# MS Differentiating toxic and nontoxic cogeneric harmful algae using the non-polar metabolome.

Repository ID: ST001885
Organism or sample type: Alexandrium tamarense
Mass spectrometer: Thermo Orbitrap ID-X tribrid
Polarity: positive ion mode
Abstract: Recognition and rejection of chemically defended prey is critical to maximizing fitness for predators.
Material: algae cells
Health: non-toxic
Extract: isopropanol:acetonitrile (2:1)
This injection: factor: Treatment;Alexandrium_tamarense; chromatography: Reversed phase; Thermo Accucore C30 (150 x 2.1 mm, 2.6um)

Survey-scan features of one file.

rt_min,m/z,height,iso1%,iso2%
3.14,924.656,5.6e5,-,-
3.14,642.473,5.2e5,-,-
3.15,958.571,1.5e6,59,-
3.15,938.672,1.2e6,-,-
3.15,760.573,1.2e6,53,-
3.15,831.502,7.9e5,-,-
3.15,818.605,6.3e5,-,-
3.15,858.540,5.3e5,-,-
3.16,826.546,2.6e6,50,-
3.16,1579.020,5.8e5,156,-
3.16,698.499,4.6e5,-,-
3.16,774.568,3.9e5,-,-
3.16,763.534,3.1e5,-,-
3.17,605.420,2.0e6,51,-
3.17,587.410,1.1e6,54,-
3.17,610.447,1.1e6,48,-
3.17,830.614,1.0e6,46,-
3.17,832.593,8.3e5,35,-
3.17,730.583,8.0e5,-,-
3.17,1028.630,6.7e5,49,-
3.17,843.502,4.8e5,56,-
3.17,913.600,4.2e5,-,-
3.17,1074.578,3.8e5,-,-
3.17,778.583,3.2e5,-,-
3.18,787.464,1.1e6,61,-
3.18,331.227,9.4e5,-,-
3.18,850.619,8.6e5,67,-
3.18,1231.815,8.1e5,105,-
3.18,616.515,5.9e5,33,-
3.18,1386.921,4.4e5,136,-
3.18,383.400,3.9e5,-,-
3.18,536.588,3.8e5,-,-
3.18,906.538,1.7e6,78,28
3.18,870.588,1.3e6,55,-
3.18,649.458,8.3e5,48,-
3.18,758.593,7.5e5,74,-
3.18,436.342,5.6e5,-,-
3.18,810.540,4.2e5,-,-
3.18,828.598,3.8e5,-,-
3.18,990.703,3.3e5,-,-
3.18,799.554,3.0e5,-,-
3.18,431.384,2.7e5,-,-
3.19,664.536,1.3e6,45,-
3.19,841.579,7.4e5,-,-
3.19,643.376,5.8e5,42,-
3.19,670.504,4.6e5,-,-
3.20,814.583,1.2e6,62,-
3.20,611.467,8.6e5,-,-
3.20,860.626,4.5e5,-,-
3.20,906.564,4.3e5,86,-
3.20,1555.021,4.1e5,106,-
3.20,669.491,3.0e5,-,-
3.21,738.515,2.0e6,49,-
3.21,860.605,1.0e6,39,-
3.21,1116.668,9.2e5,78,-
3.21,1563.059,4.6e5,-,-
3.23,1645.118,7.3e5,103,-
3.24,865.321,8.8e5,-,-
3.24,879.979,8.7e5,-,-
3.24,728.568,8.3e5,-,-
3.24,880.994,5.5e5,-,-
3.24,218.276,3.7e5,-,-
3.24,1331.387,3.1e5,-,-
3.25,173.448,1.7e6,-,-
3.25,1766.181,1.4e6,171,85
3.25,762.588,1.3e6,54,-
3.25,1330.885,6.4e5,-,-
3.25,866.309,4.5e5,-,-
3.26,377.284,4.5e5,-,-
3.28,1851.222,6.1e5,-,-
3.29,173.449,2.1e6,-,-
3.29,674.520,1.2e6,-,-
3.29,1667.153,1.2e6,-,-
3.29,766.504,1.3e6,-,-
3.29,778.714,1.2e6,-,-
3.29,193.268,4.0e5,-,-
3.30,746.557,2.7e6,45,-
3.31,616.515,2.6e6,-,-
3.31,607.436,1.7e6,38,-
3.32,817.602,9.5e5,-,-
3.32,589.425,8.6e5,-,-
3.32,811.532,4.2e5,-,-
3.33,1400.982,2.0e6,105,56
3.33,740.547,1.6e6,50,-
3.33,716.567,1.3e6,-,-
3.33,855.594,1.3e6,42,-
3.33,698.499,1.1e6,-,-
3.33,754.562,7.8e5,-,-
3.34,465.514,6.1e5,-,-
3.34,636.520,5.6e5,-,-
3.34,886.620,5.0e5,-,-
3.35,629.418,2.5e6,36,11
3.35,816.562,1.3e6,50,-
3.35,816.599,1.2e6,-,-
3.35,405.213,8.6e5,-,-
3.35,736.513,7.1e5,52,-
3.35,636.462,7.0e5,-,-
3.35,941.528,5.0e5,-,-
3.35,830.614,4.3e5,-,-
3.35,804.598,3.1e5,-,-
